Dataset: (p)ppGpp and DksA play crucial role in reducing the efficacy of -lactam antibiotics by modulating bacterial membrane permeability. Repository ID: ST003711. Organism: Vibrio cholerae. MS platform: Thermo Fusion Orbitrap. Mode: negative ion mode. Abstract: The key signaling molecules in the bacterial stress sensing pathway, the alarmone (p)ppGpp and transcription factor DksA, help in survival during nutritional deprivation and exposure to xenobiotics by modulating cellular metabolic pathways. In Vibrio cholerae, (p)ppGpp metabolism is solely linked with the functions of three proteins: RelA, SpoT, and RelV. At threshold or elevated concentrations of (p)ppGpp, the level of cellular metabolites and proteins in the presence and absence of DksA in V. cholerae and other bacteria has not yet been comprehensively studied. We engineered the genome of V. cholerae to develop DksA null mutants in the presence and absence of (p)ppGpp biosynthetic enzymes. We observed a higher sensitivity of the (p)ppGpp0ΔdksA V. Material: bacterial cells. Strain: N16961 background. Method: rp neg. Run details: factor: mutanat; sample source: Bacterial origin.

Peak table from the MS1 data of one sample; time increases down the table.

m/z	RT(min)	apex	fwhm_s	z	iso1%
231.015	1.91	1.7e4	7	-	-
327.914	1.91	1.5e4	11	-	-
133.050	1.91	1.4e4	14	-	-
244.962	1.91	1.3e4	11	-	-
216.880	1.91	1.3e4	39	-	-
159.030	1.91	1.2e4	18	-	-
285.874	1.91	1.1e4	11	-	-
326.961	1.91	9.1e3	7	-	-
287.871	1.91	8.9e3	9	-	-
279.839	1.91	8.6e3	7	-	-
395.901	1.91	7.6e3	11	-	-
136.863	1.91	7.5e3	11	-	-
297.901	1.91	7.3e3	37	-	-
262.935	1.91	7.2e3	7	-	-
301.937	1.91	7.2e3	12	-	-
295.905	1.91	7.0e3	78	-	-
276.978	1.91	6.9e3	7	-	-
322.922	1.91	6.5e3	11	-	-
267.895	1.91	5.6e3	7	-	-
340.947	1.91	5.5e3	18	-	-
169.834	1.91	5.4e3	32	-	-
260.934	1.91	5.3e3	11	-	-
320.984	1.91	4.9e3	7	-	-
377.896	1.91	4.9e3	11	-	-
173.549	1.91	4.8e3	12	-	-
373.919	1.91	4.3e3	7	-	-
312.949	1.91	4.2e3	7	-	-
298.966	1.91	3.6e3	9	-	-
263.856	1.91	3.1e3	16	-	-
296.915	1.94	1.5e4	9	-	-
214.929	1.94	1.3e4	9	-	-
272.961	1.94	1.1e4	9	-	-
204.973	1.94	5.6e3	9	-	-
201.802	1.94	5.5e3	14	-	-
345.885	1.94	5.3e3	7	-	-
118.933	1.94	5.3e3	64	-	-
282.916	1.94	4.9e3	7	-	-
168.836	1.94	4.8e3	9	-	-
365.849	1.94	3.7e3	27	-	-
267.908	1.94	3.2e3	14	-	-
327.920	1.94	3.0e3	16	-	-
291.875	1.94	2.7e3	19	-	-
303.936	1.94	2.6e3	7	-	-
246.926	1.94	2.3e3	19	-	-
245.895	1.97	2.7e4	32	-	-
232.945	1.97	4.3e3	12	-	-
443.831	1.97	2.7e3	11	-	-
91.014	2.00	1.5e4	27	-	-
136.863	2.00	9.9e3	51	-	-
91.235	2.00	5.2e3	11	-	-
155.010	2.00	4.4e3	71	-	-
361.872	2.00	4.0e3	34	-	-
343.906	2.00	3.6e3	41	-	-
334.880	2.00	3.6e3	11	-	-
327.877	2.00	2.9e3	19	-	-
137.036	2.03	2.3e4	12	-	-
356.831	2.03	1.0e4	69	-	-
115.015	2.03	4.6e3	131	-	-
330.899	2.03	4.0e3	117	-	-
149.024	2.03	4.0e3	28	-	-
595.664	2.03	3.8e3	32	-	-
190.888	2.03	3.4e3	9	-	-
243.956	2.03	3.3e3	30	-	-
233.931	2.06	3.3e4	175	-	-
134.865	2.06	2.3e4	124	-	-
353.896	2.06	1.8e4	64	-	-
420.841	2.06	1.6e4	62	-	-
90.993	2.06	1.5e4	11	-	-
135.031	2.06	1.2e4	9	-	-
237.930	2.06	1.1e4	168	-	-
215.104	2.06	9.6e3	18	-	-
195.968	2.06	9.5e3	69	-	-
267.999	2.06	9.3e3	9	-	-
424.818	2.06	9.3e3	73	-	-
182.919	2.06	8.0e3	27	-	-
269.845	2.06	6.2e3	46	-	-
228.905	2.06	5.8e3	42	-	-
403.879	2.06	5.0e3	46	-	-
342.825	2.06	4.9e3	30	-	-
343.894	2.06	4.9e3	41	-	-
392.869	2.06	4.8e3	35	-	-
213.873	2.06	4.5e3	7	-	-
217.850	2.06	4.5e3	21	-	-
247.893	2.06	4.0e3	14	-	-
278.853	2.06	3.8e3	30	-	-
90.996	2.09	9.9e3	11	-	-
314.005	2.09	7.3e3	7	-	-
488.829	2.09	6.2e3	65	-	-
199.887	2.09	6.2e3	51	-	-
391.888	2.09	5.6e3	67	-	-
363.893	2.09	4.6e3	14	-	-
203.844	2.09	4.4e3	34	-	-
359.871	2.09	3.9e3	27	-	-
212.885	2.09	3.9e3	23	-	-
169.087	2.09	2.9e3	14	-	-
330.061	2.12	2.2e4	21	-	-
167.837	2.12	7.3e3	32	-	-
154.928	2.12	4.2e3	41	-	-
241.899	2.15	1.6e4	35	-	-
320.904	2.15	7.1e3	78	-	-
377.844	2.15	5.5e3	41	-	-
275.089	2.15	4.8e3	16	-	-
437.831	2.15	4.3e3	25	-	-
162.933	2.15	4.0e3	11	-	-
291.884	2.15	3.9e3	35	-	-
257.955	2.15	3.6e3	80	-	-
336.891	2.15	3.1e3	18	-	-
279.858	2.18	2.6e4	9	-	-
277.861	2.18	2.4e4	9	-	-
216.944	2.18	1.8e4	9	-	-
90.993	2.18	1.6e4	12	-	-
311.924	2.18	1.6e4	9	-	-
200.972	2.18	1.2e4	9	-	-
251.913	2.18	1.2e4	9	-	-
224.827	2.18	1.1e4	11	-	-
218.945	2.18	1.0e4	9	-	-
281.855	2.18	1.0e4	11	-	-
257.947	2.18	8.8e3	7	-	-
284.838	2.18	7.1e3	14	-	-
379.912	2.18	6.2e3	9	-	-
201.802	2.18	6.1e3	12	-	-
91.235	2.18	4.6e3	30	-	-
261.813	2.18	4.2e3	35	-	-
215.018	2.18	4.1e3	9	-	-
213.883	2.18	3.5e3	12	-	-
151.026	2.21	2.9e4	12	-	-
257.028	2.21	2.9e4	7	-	-
241.884	2.21	2.5e4	9	-	-
204.034	2.21	2.5e4	14	-	-
174.978	2.21	2.2e4	9	-	-
232.988	2.21	1.7e4	7	-	-
329.929	2.21	1.6e4	9	-	-
243.881	2.21	1.6e4	9	1	24
233.947	2.21	1.4e4	11	-	-
204.993	2.21	1.4e4	7	-	-
274.976	2.21	1.3e4	11	-	-
223.979	2.21	8.7e3	9	-	-
278.932	2.21	8.5e3	7	-	-
282.841	2.21	8.4e3	14	-	-
325.089	2.21	7.9e3	14	-	-
268.959	2.21	7.3e3	7	-	-
176.975	2.21	7.1e3	11	-	-
196.960	2.21	6.9e3	7	-	-
282.971	2.21	6.7e3	9	-	-
284.932	2.21	6.3e3	7	-	-
256.937	2.21	6.3e3	7	-	-
397.917	2.21	5.4e3	7	-	-
197.852	2.21	4.6e3	34	-	-
223.902	2.21	4.4e3	27	-	-
146.934	2.21	4.4e3	32	-	-
159.887	2.21	4.1e3	21	-	-
233.935	2.21	3.8e3	16	-	-
324.846	2.21	2.8e3	18	-	-
257.857	2.21	2.7e3	25	-	-
147.030	2.23	2.4e4	12	-	-
88.988	2.23	1.2e4	104	-	-
226.016	2.23	8.1e3	9	-	-
256.822	2.23	6.9e3	34	-	-
100.004	2.23	6.1e3	65	-	-
126.056	2.23	5.5e3	9	-	-
153.900	2.23	4.5e3	19	-	-
195.855	2.23	4.0e3	14	-	-
188.861	2.23	3.8e3	19	-	-
144.030	2.26	1.5e4	14	-	-
308.099	2.26	1.4e4	16	-	-
262.093	2.26	6.9e3	7	-	-
160.893	2.26	5.6e3	108	-	-
389.079	2.26	4.9e3	9	-	-
126.881	2.26	4.4e3	32	-	-
246.965	2.26	4.2e3	12	-	-
163.913	2.26	3.9e3	41	-	-
165.894	2.26	3.8e3	28	-	-
433.837	2.26	3.6e3	12	-	-
226.909	2.29	1.4e4	35	-	-
187.098	2.29	1.3e4	134	-	-
188.933	2.29	8.7e3	19	-	-
342.096	2.29	5.2e3	11	-	-
152.925	2.29	4.3e3	42	-	-
188.888	2.29	4.2e3	9	-	-
232.945	2.29	3.0e3	9	-	-
146.961	2.32	1.0e4	44	-	-
292.909	2.32	8.8e3	67	-	-
225.927	2.32	4.6e3	23	-	-
220.845	2.32	4.2e3	42	-	-
155.035	2.32	4.1e3	14	-	-
169.087	2.32	3.3e3	7	-	-
217.047	2.32	3.3e3	9	-	-
82.972	2.35	3.2e4	34	-	-
218.067	2.35	9.4e3	14	-	-
416.847	2.35	8.3e3	42	-	-
213.873	2.35	3.9e3	11	-	-
157.863	2.35	3.8e3	28	-	-
172.830	2.35	3.4e3	30	-	-
190.888	2.35	2.9e3	11	-	-
316.042	2.38	1.6e4	11	-	-
324.989	2.38	1.6e4	11	-	-
134.866	2.38	1.4e4	122	-	-
370.995	2.38	1.1e4	9	-	-
275.919	2.38	1.0e4	46	-	-
135.031	2.38	8.1e3	19	-	-
114.990	2.38	6.7e3	39	-	-
141.019	2.38	4.3e3	41	-	-
617.225	2.38	3.5e3	92	-	-
115.921	2.41	3.3e4	39	-	-
403.904	2.41	2.0e4	16	-	-
325.997	2.41	7.5e3	11	-	-
407.898	2.41	5.6e3	12	-	-
383.123	2.41	4.5e3	9	-	-
456.976	2.41	4.0e3	12	-	-
467.925	2.41	3.5e3	11	-	-
104.928	2.41	3.1e3	19	-	-
359.032	2.44	2.6e4	14	-	-
342.987	2.44	2.0e4	16	-	-
144.923	2.44	1.8e4	92	-	-
333.032	2.44	1.4e4	14	-	-
404.975	2.44	1.4e4	14	-	-
238.025	2.44	9.3e3	11	-	-
333.094	2.44	9.3e3	14	-	-
390.993	2.44	6.1e3	12	-	-
347.027	2.44	5.5e3	12	-	-
447.025	2.44	5.2e3	11	-	-
401.019	2.44	5.0e3	11	-	-
303.018	2.44	4.5e3	11	-	-
262.057	2.44	4.3e3	12	-	-
68.996	2.44	3.8e3	7	-	-
392.988	2.44	3.6e3	12	-	-
332.958	2.44	3.2e3	11	-	-
360.998	2.47	2.4e4	14	-	-
200.056	2.47	2.2e4	12	-	-
341.039	2.47	2.2e4	16	1	14
437.967	2.47	2.0e4	16	-	-
275.010	2.47	1.8e4	9	-	-
307.055	2.47	1.5e4	11	-	-
383.990	2.47	1.1e4	14	-	-
140.035	2.47	8.2e3	16	-	-
344.988	2.47	8.0e3	12	-	-
379.953	2.47	7.7e3	14	-	-
410.975	2.47	7.1e3	12	-	-
424.136	2.47	6.2e3	7	-	-
487.132	2.47	6.1e3	9	-	-
608.031	2.47	5.8e3	12	-	-
409.014	2.47	5.8e3	12	-	-
395.011	2.47	5.7e3	11	-	-
215.020	2.47	5.1e3	19	-	-
244.130	2.47	5.0e3	7	-	-
243.109	2.47	4.5e3	12	-	-
451.978	2.47	3.4e3	11	-	-
385.999	2.47	3.1e3	14	-	-
319.078	2.50	2.6e4	12	-	-
377.956	2.50	2.6e4	16	-	-
244.060	2.50	1.9e4	16	-	-
90.992	2.50	1.7e4	9	-	-
110.025	2.50	1.7e4	16	-	-
369.008	2.50	1.6e4	12	-	-
301.021	2.50	1.5e4	14	-	-
341.030	2.50	1.4e4	14	-	-
328.040	2.50	1.3e4	14	-	-
477.954	2.50	9.9e3	16	-	-
357.043	2.50	8.0e3	12	-	-
472.963	2.50	7.7e3	14	-	-
152.035	2.50	6.8e3	21	-	-
276.018	2.50	5.1e3	7	-	-
412.975	2.50	4.7e3	14	-	-
523.960	2.50	4.5e3	11	-	-
455.972	2.53	2.8e4	16	-	-
327.024	2.53	1.3e4	14	-	-
396.027	2.53	1.2e4	14	-	-
290.065	2.53	1.2e4	14	-	-
540.044	2.53	1.0e4	12	-	-
331.037	2.53	9.0e3	12	-	-
385.990	2.53	6.9e3	11	-	-
445.944	2.53	6.6e3	12	-	-
427.938	2.53	6.1e3	14	-	-
394.946	2.53	5.6e3	14	-	-
280.036	2.53	3.3e3	11	-	-
304.914	2.53	3.2e3	16	-	-
405.901	2.56	1.9e4	16	-	-
173.549	2.56	6.0e3	12	-	-
179.981	2.56	6.0e3	120	-	-
135.031	2.56	4.9e3	37	-	-
244.986	2.56	4.2e3	12	-	-
200.063	2.56	3.3e3	14	-	-
144.066	2.59	1.3e4	480	-	-
190.018	2.59	8.2e3	11	-	-
141.056	2.59	5.9e3	101	-	-
156.895	2.59	5.3e3	28	-	-
167.837	2.59	4.5e3	9	-	-
208.937	2.59	2.9e3	12	-	-
72.993	2.62	2.1e4	163	-	-
219.931	2.62	6.8e3	150	-	-
199.098	2.62	3.9e3	92	-	-
303.914	2.65	3.1e4	172	-	-
91.014	2.65	1.6e4	25	-	-
163.929	2.65	6.5e3	83	-	-
240.903	2.65	5.3e3	81	-	-
209.935	2.65	4.9e3	131	-	-
203.844	2.65	4.5e3	76	-	-
159.894	2.65	3.9e3	67	-	-
325.906	2.65	2.9e3	21	-	-
228.960	2.68	2.1e4	147	-	-
162.893	2.68	7.0e3	173	-	-
134.988	2.68	5.4e3	170	-	-
229.083	2.68	4.7e3	12	-	-
111.009	2.68	4.0e3	37	-	-
439.086	2.68	4.0e3	21	-	-
321.015	2.71	2.1e4	9	-	-
276.018	2.71	2.1e4	9	-	-
278.018	2.71	1.3e4	7	-	-
217.119	2.71	1.3e4	9	-	-
210.950	2.71	9.7e3	85	-	-
370.998	2.71	8.3e3	7	-	-
292.000	2.71	8.2e3	7	-	-
220.147	2.71	8.2e3	161	-	-
410.985	2.71	6.4e3	7	-	-
91.235	2.71	6.1e3	9	-	-
177.040	2.71	4.5e3	78	-	-
387.115	2.71	3.9e3	21	-	-
248.887	2.71	3.9e3	21	-	-
344.005	2.71	3.5e3	9	-	-
150.983	2.74	1.6e4	120	-	-
389.003	2.74	1.4e4	9	-	-
342.997	2.74	1.3e4	7	-	-
142.996	2.74	1.1e4	111	-	-
456.990	2.74	6.1e3	9	-	-
317.021	2.74	5.5e3	9	-	-
438.985	2.74	5.3e3	7	-	-
159.986	2.74	4.2e3	64	-	-
76.012	2.77	6.4e3	152	-	-
324.992	2.77	5.5e3	9	-	-
245.114	2.77	4.9e3	23	-	-
112.004	2.77	3.7e3	25	-	-
191.929	2.77	3.4e3	35	-	-
174.002	2.77	3.2e3	23	-	-
172.958	2.77	2.5e3	16	-	-
124.040	2.80	5.3e3	143	-	-
146.931	2.80	5.2e3	166	-	-
104.928	2.80	3.5e3	32	-	-
117.928	2.82	3.5e4	14	-	-
297.086	2.82	1.5e4	12	-	-
209.949	2.82	1.1e4	81	-	-
224.827	2.82	6.0e3	50	-	-
258.146	2.82	4.9e3	11	-	-
158.847	2.82	4.2e3	19	-	-
182.955	2.82	3.4e3	7	-	-
170.944	2.82	3.3e3	23	-	-
181.072	2.82	2.5e3	16	-	-
200.056	2.85	1.4e4	16	-	-
556.816	2.85	5.6e3	23	-	-
231.135	2.85	5.2e3	9	-	-
315.037	2.85	4.8e3	11	-	-
213.873	2.85	4.7e3	74	-	-
357.873	2.85	3.9e3	76	-	-
266.851	2.85	3.8e3	64	-	-
258.075	2.85	3.7e3	12	-	-
138.907	2.85	3.6e3	14	-	-
92.010	2.85	3.4e3	16	-	-
309.870	2.85	3.3e3	11	-	-
174.023	2.88	1.7e4	11	-	-
90.993	2.88	1.6e4	14	-	-
375.844	2.88	6.7e3	122	-	-
324.881	2.88	5.5e3	55	-	-
343.867	2.88	5.0e3	83	-	-
223.902	2.88	4.6e3	60	-	-
369.844	2.88	3.9e3	21	-	-
414.789	2.88	3.3e3	11	-	-
95.025	2.88	3.2e3	11	-	-
85.029	2.88	3.2e3	23	-	-
164.836	2.91	1.6e4	39	-	-
242.011	2.91	1.3e4	11	-	-
321.050	2.91	1.2e4	23	-	-
232.859	2.91	7.2e3	60	-	-
90.773	2.91	6.8e3	11	-	-
259.001	2.91	4.1e3	14	-	-
102.028	2.91	3.9e3	23	-	-
313.938	2.91	3.4e3	12	-	-
156.066	2.91	3.3e3	14	-	-
316.875	2.91	3.2e3	25	-	-
384.863	2.91	2.9e3	12	-	-
90.952	2.91	2.4e3	12	-	-
245.895	2.94	1.9e4	46	-	-
279.060	2.94	1.8e4	16	-	-
112.999	2.94	1.6e4	143	-	-
325.862	2.94	1.4e4	81	-	-
325.066	2.94	1.3e4	16	-	-
239.067	2.94	9.3e3	16	-	-
347.047	2.94	8.4e3	14	-	-
342.056	2.94	8.1e3	16	-	-
91.235	2.94	6.4e3	12	-	-
357.003	2.94	4.5e3	12	-	-
201.038	2.94	4.5e3	7	-	-
377.977	2.94	4.1e3	9	-	-
156.895	2.94	4.1e3	25	-	-
209.927	2.94	2.9e3	28	-	-
216.877	2.97	1.6e4	80	-	-
355.995	2.97	6.9e3	14	-	-
205.035	2.97	6.8e3	16	-	-
460.856	2.97	4.7e3	57	-	-
88.012	2.97	4.2e3	113	-	-
190.888	2.97	3.7e3	25	-	-
286.908	2.97	3.7e3	58	-	-
